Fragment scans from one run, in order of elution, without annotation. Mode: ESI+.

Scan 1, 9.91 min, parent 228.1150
90.9741	8
99.0784	8
118.9639	8
158.9612	8
180.9639	8
182.9599	24
186.0918	7
186.9771	12
211.1234	19
228.1188	100

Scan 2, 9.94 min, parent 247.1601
96.9362	3
106.0828	4
124.0856	100
147.0541	5
165.0959	3
165.1107	4
187.9982	4
188.1127	4
206.1399	12
214.1195	5

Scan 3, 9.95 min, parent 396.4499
90.9751	5
149.1026	4
205.0039	4
226.9486	4
231.1664	5
324.8122	4
329.9878	4
379.3190	9
380.3207	6
396.4528	100

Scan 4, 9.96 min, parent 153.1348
80.8692	2
84.9652	4
106.9684	5
108.9595	4
147.0259	4
153.1373	100

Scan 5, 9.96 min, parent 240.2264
90.9768	74
111.1099	61
137.9641	56
185.1191	49
198.2263	100
199.9324	66
220.9331	50
225.1070	45
225.8601	83
231.9365	54

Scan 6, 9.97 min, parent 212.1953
115.9786	42
117.9938	32
125.9840	100
131.9277	38
143.9932	25
170.1867	65
171.9639	48
178.9751	31
185.0849	33
193.9679	28

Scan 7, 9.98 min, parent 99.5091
74.9359	17
87.0020	60
88.0029	100
88.9996	20
90.0096	11
91.0020	23
92.9492	10
97.0073	71
97.9481	9
98.0049	17

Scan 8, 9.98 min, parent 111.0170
87.0023	14
88.0020	12
91.0056	8
96.0082	8
97.0081	15
98.0051	5
99.0109	21
100.0107	33
109.0167	12
111.0188	100

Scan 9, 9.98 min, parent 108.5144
77.9995	3
87.0016	59
89.0043	39
95.0090	19
98.0138	100
98.8578	6
99.9462	14
105.9740	21

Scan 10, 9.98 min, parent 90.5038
77.9602	9
78.9969	51
82.9933	13
87.0022	30
88.0015	100
89.0010	12

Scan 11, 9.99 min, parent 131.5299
95.0097	17
100.0135	27
110.0093	24
111.0195	100
113.9632	24
115.9615	20
119.0128	16
120.9623	18
121.9635	35
127.9715	17

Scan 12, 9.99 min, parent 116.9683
89.9876	11
94.9405	12
99.9619	4
105.9377	23
116.9703	100

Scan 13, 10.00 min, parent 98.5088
77.9981	16
82.9965	6
87.0022	100
90.0008	7
96.0057	17
96.0406	4

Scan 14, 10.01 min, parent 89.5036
77.9969	23
82.9974	3
86.0041	4
87.0022	100
88.0019	7

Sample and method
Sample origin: Homo sapiens
Acquired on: maXis
Preparation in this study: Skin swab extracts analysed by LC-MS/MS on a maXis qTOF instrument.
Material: skin swab extract
Data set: skin swabs
Keywords: skin swabs, lesions
